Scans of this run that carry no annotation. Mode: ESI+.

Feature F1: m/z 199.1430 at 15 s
strong (>30%): 98.9722 157.9690 158.0067
medium (5-30%): 54.9873 57.9361 97.9882 113.9817 116.9451 138.9620 139.9966 157.0906 180.9720 181.0183
weak (<5%): 181.1156

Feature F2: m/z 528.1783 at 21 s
strong (>30%): 309.1159 353.1032
medium (5-30%): 160.0360 174.0518 218.0332 263.1107 510.1491
weak (<5%): 128.0479 176.0643 177.0954 217.0562 307.0997 335.0953 392.1137

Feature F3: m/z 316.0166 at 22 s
strong (>30%): 234.0134
medium (5-30%): 218.0398 316.0161
weak (<5%): 280.1159

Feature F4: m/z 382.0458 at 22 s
strong (>30%): 218.0395
medium (5-30%): 300.0433 382.0461

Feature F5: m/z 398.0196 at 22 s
strong (>30%): 234.0135 316.0167 398.0196
medium (5-30%): 218.0392
weak (<5%): 300.0424

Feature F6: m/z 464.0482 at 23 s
strong (>30%): 218.0394 300.0426 382.0453 464.0477
weak (<5%): 268.9992

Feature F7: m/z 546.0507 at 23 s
strong (>30%): 218.0395 300.0422 382.0451 546.0500
medium (5-30%): 464.0503
weak (<5%): 234.0133 268.9967

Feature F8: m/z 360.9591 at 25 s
strong (>30%): 278.9556 279.2037 360.9576
medium (5-30%): 120.9638 278.8893 279.1245
weak (<5%): 114.8900 196.8681 196.9931 262.9794 279.0622 279.0929 301.0723 344.2491

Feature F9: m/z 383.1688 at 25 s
strong (>30%): 136.9394 218.9424 219.0430 284.9719 300.9456
medium (5-30%): 120.9669 202.9682 218.0389 253.0847 301.0519 301.0739 301.1170 323.1456 353.1041

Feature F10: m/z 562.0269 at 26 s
strong (>30%): 218.0395 234.0127 382.0536 398.0256 562.0214
medium (5-30%): 132.1371 160.9070 250.1794 311.1437 316.0240 358.1198 362.1011 432.1820 480.1509

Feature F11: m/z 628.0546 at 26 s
strong (>30%): 218.0389 242.1634 300.0428 382.0505 409.1576 425.1436 426.1318 427.1434 461.8928 503.9052 505.9093 546.0386 565.9719
medium (5-30%): 410.1560

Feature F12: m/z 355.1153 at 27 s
strong (>30%): 338.3419
medium (5-30%): 59.0628 172.0993 225.0482 229.0426 273.1064 273.1391 273.1604 281.0868 295.0264 295.1724 299.0767 337.1935 338.2034

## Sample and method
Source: Homo sapiens
Study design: Glioblastoma stem-like cells (GSC 8-11) were transduced with lentiviral shRNA against ACADM (two hairpins) or a scrambled control to see how lipid levels change when ACADM is knocked down. Each sample was split into four replicates for lipidomics.
Genotype: ACADM knockdown (shACADM6)
Strain: GSC 8-11
Material: cultured cells
Dataset: Metabolomics Workbench ST000819 - GNPS - Looking for changes in lipid levels with knock out of ACADM (shACADM) (part II)
